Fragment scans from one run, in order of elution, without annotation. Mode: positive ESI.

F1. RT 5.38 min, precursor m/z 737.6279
137.0669=76; 161.0719=69; 210.8861=73; 214.9218=47; 279.9529=88; 292.8698=71; 327.7967=96; 330.9638=39; 334.8849=73; 361.0293=78; 361.2221=76; 380.1458=82; 424.1953=73; 426.8633=92; 432.7375=49; 437.2195=80; 450.9688=78; 471.2635=65; 488.9247=49; 524.8752=73; 552.9626=65; 564.0037=100; 601.2945=65; 646.9610=63; 650.9909=63; 660.1614=55; 675.2417=65; 678.9749=57.

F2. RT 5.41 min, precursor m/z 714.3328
135.0014=22; 177.0573=100; 309.1593=17; 315.0049=22; 327.1591=30; 351.2472=17; 409.9201=21; 426.9740=24; 427.2454=20; 428.8592=23; 447.9395=21; 476.8780=22; 487.8909=22; 493.9176=22; 504.9321=22; 521.2023=26; 521.9294=30; 532.8965=20; 583.9338=20; 591.2341=28; 604.8073=20; 623.8935=35; 624.8282=28; 645.8829=21; 654.8749=31; 659.9819=24; 710.9120=28; 712.3612=18.

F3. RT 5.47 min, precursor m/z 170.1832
91.1293=9; 110.9785=76; 120.0191=95; 124.0347=100; 131.9989=36; 167.9906=11.

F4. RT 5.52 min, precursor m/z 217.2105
86.9520=46; 133.0089=37; 133.0755=48; 159.0301=65; 175.9881=67; 177.0085=100; 193.0910=98; 193.8522=50.

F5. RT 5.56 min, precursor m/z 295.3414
88.8886=17; 142.1211=15; 155.0952=28; 161.1323=19; 183.1351=29; 189.1657=23; 190.0455=19; 209.0435=4; 226.1315=23; 229.9982=23; 243.1889=19; 257.2475=21; 274.9810=29; 293.2385=100.

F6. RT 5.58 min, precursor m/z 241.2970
143.9726=74; 189.1602=75; 212.0375=85; 220.0508=83; 221.0437=55; 224.1907=11; 235.2581=100; 239.1440=75.

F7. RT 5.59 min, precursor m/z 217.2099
134.9989=64; 146.9481=92; 159.0124=82; 160.9932=100; 174.0033=72; 207.8138=12.

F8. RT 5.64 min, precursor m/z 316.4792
106.0836=42; 117.1029=19; 151.1166=65; 182.1198=62; 192.9861=100; 206.8056=33; 209.1068=33; 211.0998=58; 220.9757=29; 242.7515=98; 311.2480=62; 314.1261=37; 314.2284=52; 314.2954=35.

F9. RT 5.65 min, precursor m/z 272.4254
96.9579=66; 115.0406=77; 117.9333=70; 129.8837=34; 172.0797=63; 179.0768=75; 196.0136=100; 230.9685=79; 233.9476=70; 237.7920=39.

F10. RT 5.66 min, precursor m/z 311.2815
85.0992=22; 99.0914=27; 114.0546=15; 132.8232=31; 142.9374=100; 142.9573=25; 144.9334=27; 164.9050=15; 175.0313=19; 177.0112=22; 198.9954=29; 207.9173=7; 209.1011=19; 213.0529=25; 221.0349=14; 226.9311=24; 237.1205=19; 239.0609=36; 251.0618=33; 261.1654=16; 289.8873=33; 291.1897=21; 292.2296=12; 292.9546=16; 302.6687=31; 304.8396=33; 309.1282=24; 309.1662=16.

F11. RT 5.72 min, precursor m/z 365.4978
181.0766=91; 187.0288=88; 205.8965=100; 289.9413=19; 301.9073=33; 315.2378=81; 324.9886=65; 326.0297=84; 327.1949=95; 360.8246=58.

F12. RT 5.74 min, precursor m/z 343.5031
89.8630=15; 113.0644=24; 131.9371=11; 145.0441=27; 153.0846=18; 186.1234=18; 193.1076=17; 209.0118=15; 209.9362=28; 212.9947=25; 255.2407=19; 255.8800=20; 256.2398=21; 271.7174=26; 276.9443=19; 277.9950=23; 282.2743=100; 282.8665=9; 283.2837=20; 284.1531=18; 291.2745=21; 302.9767=16; 313.8510=17; 341.1694=15; 341.1988=22.

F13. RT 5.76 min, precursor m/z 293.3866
114.1035=80; 115.9537=12; 140.1002=66; 150.1105=40; 160.1334=79; 162.8519=18; 196.1529=63; 206.0308=50; 220.1335=44; 235.1757=21; 248.9695=63; 264.8959=43; 277.2160=44; 291.1965=55; 291.2280=100.

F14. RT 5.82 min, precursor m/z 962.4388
132.9859=35; 134.9990=32; 394.1965=30; 427.0065=23; 432.9604=23; 455.2290=23; 535.1539=23; 555.0881=31; 631.6055=25; 639.0182=27; 666.4021=35; 687.9628=26; 711.9305=25; 778.0265=25; 779.9592=25; 885.5552=24; 891.0052=26; 913.3997=28; 921.4517=25; 921.9833=26; 930.4917=27; 931.8761=32; 938.9050=24; 944.4799=23; 945.5259=28; 959.5955=24; 959.7557=24; 959.9901=100.

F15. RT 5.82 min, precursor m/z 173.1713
115.0363=55; 130.9994=60; 132.0011=62; 133.0777=78; 135.0013=50; 145.0585=82; 155.1050=68; 156.8346=100; 158.0029=75; 158.1155=30; 171.1386=53.

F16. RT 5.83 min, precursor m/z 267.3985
95.0842=84; 109.1010=71; 112.0743=58; 129.9993=51; 135.0060=100; 205.0665=91; 205.1549=95; 209.1125=55; 237.9883=80; 239.0424=75; 240.0032=78; 247.0580=80; 251.2068=87; 257.8733=40; 265.1064=78; 265.1291=47; 265.1550=96.

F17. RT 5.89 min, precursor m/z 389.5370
196.7638=65; 228.8746=72; 231.0744=55; 239.8893=55; 241.9029=43; 267.7893=23; 269.2455=100; 270.2473=52; 295.9355=52; 300.7988=23; 309.2048=40; 331.8293=41; 343.9354=16; 346.2234=41; 347.1608=35.

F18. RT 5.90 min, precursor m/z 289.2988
104.9513=64; 156.9444=64; 158.1206=83; 160.1349=94; 164.9305=77; 177.0324=100; 199.8010=87; 226.8112=77; 231.0925=81; 233.0811=64; 271.1832=77; 287.0678=62.

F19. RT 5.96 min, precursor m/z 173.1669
101.9922=56; 114.0949=100; 130.0391=62; 133.0043=54; 134.9689=63; 137.0574=48; 154.9564=51; 171.1360=52.

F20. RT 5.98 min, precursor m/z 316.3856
140.1448=100; 146.1557=71; 189.2258=67; 258.8551=78; 278.1509=76; 280.2988=84; 280.8888=10; 281.0555=43; 286.1320=94; 298.3086=86; 314.2776=71.

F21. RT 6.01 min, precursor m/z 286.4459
158.9649=75; 211.1084=47; 214.0473=70; 219.9741=62; 223.9643=47; 226.2511=52; 227.0839=92; 243.1821=73; 243.2291=100; 256.1412=75; 261.1975=68; 264.9639=72; 267.1449=83; 284.2907=68.

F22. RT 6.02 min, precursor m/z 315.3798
98.9844=43; 166.8217=63; 196.0525=39; 217.1881=72; 226.9549=54; 254.9228=69; 255.9819=65; 258.9384=20; 265.9818=83; 277.9087=67; 279.9258=70; 282.2812=82; 285.1501=61; 295.2236=43; 297.0899=100; 311.9749=37; 313.2004=82.

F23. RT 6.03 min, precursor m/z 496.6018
135.0070=90; 173.0781=82; 184.0717=70; 223.0926=64; 226.9429=56; 273.0309=74; 274.0676=46; 281.1924=79; 302.9628=44; 306.1018=70; 309.1696=54; 313.2660=52; 338.3672=74; 355.1436=59; 359.0293=79; 359.1484=72; 403.9871=62; 415.1089=54; 417.7320=100; 425.9218=16; 427.9857=57; 434.9252=66; 439.1891=82; 451.2090=66; 455.2460=44; 456.1426=74; 477.8211=46; 478.0603=57.

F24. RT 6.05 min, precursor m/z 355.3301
90.9755=68; 103.0560=65; 118.1387=48; 152.8263=61; 171.0138=59; 178.8240=52; 180.7931=51; 229.0312=46; 244.0150=54; 252.0338=62; 268.8551=49; 275.1889=41; 289.3354=69; 290.6908=56; 298.0958=63; 313.1676=56; 314.2919=54; 315.1866=46; 325.0750=83; 331.1953=100; 331.3071=54; 332.3115=54; 338.3393=96; 339.3418=49; 347.1089=77; 353.1966=54; 353.2227=41; 353.2751=39.

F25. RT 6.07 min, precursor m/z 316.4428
95.0864=79; 106.0858=70; 148.9451=67; 170.9774=63; 259.1339=74; 276.0082=100; 292.9070=58; 314.1897=54; 314.2358=65; 314.6767=65.

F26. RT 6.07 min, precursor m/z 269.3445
98.9805=95; 169.1015=100; 178.9039=86; 178.9944=28; 199.1153=28; 200.1584=67; 202.8133=44; 226.8982=81; 251.1975=60.

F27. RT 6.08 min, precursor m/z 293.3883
124.1345=18; 142.1164=39; 143.1263=47; 150.9797=53; 158.1057=36; 160.1341=100; 161.9948=55; 246.9925=27; 251.9518=41; 255.1455=50; 259.9482=50; 260.0926=51; 273.2224=43; 274.2161=27; 291.1796=41; 291.2284=38.

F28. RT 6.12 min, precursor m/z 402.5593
103.0944=54; 105.8727=60; 122.0944=42; 124.1211=43; 128.9036=45; 201.9132=44; 231.0956=41; 233.0690=38; 253.2104=39; 280.1492=45; 283.2662=100; 294.1616=5; 314.9979=47; 324.8993=35; 337.9723=37; 339.2245=28; 357.7058=59; 358.7114=63; 400.3659=51.

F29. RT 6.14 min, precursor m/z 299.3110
87.0411=54; 110.1050=19; 123.1166=54; 137.1273=50; 181.1597=49; 206.9457=49; 215.9553=59; 220.8329=87; 240.0555=74; 240.2375=47; 253.1880=60; 257.2409=65; 257.3048=19; 258.0714=71; 259.0120=60; 262.2758=56; 275.2448=63; 281.1790=57; 286.8697=62; 288.8852=69; 297.1996=49; 297.2374=100.

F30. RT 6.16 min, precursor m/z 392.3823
137.0435=45; 149.0227=36; 304.1832=6; 333.1470=100; 351.1239=50; 359.1974=35; 383.1890=41; 390.2952=27.

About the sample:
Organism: Homo sapiens
Mass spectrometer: maXis
Preparation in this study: Moist swabs (50% ethanol), extracted in ethanol-water (1:1); reverse-phase C18 LC, ESI positive, Bruker maXis Impact MS/MS.
Extract: ethanol-water (1:1)
Method: electrospray ionization (positive), C18 reverse phase, maXis Impact
Clinical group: healthy
Material: skin swab
Data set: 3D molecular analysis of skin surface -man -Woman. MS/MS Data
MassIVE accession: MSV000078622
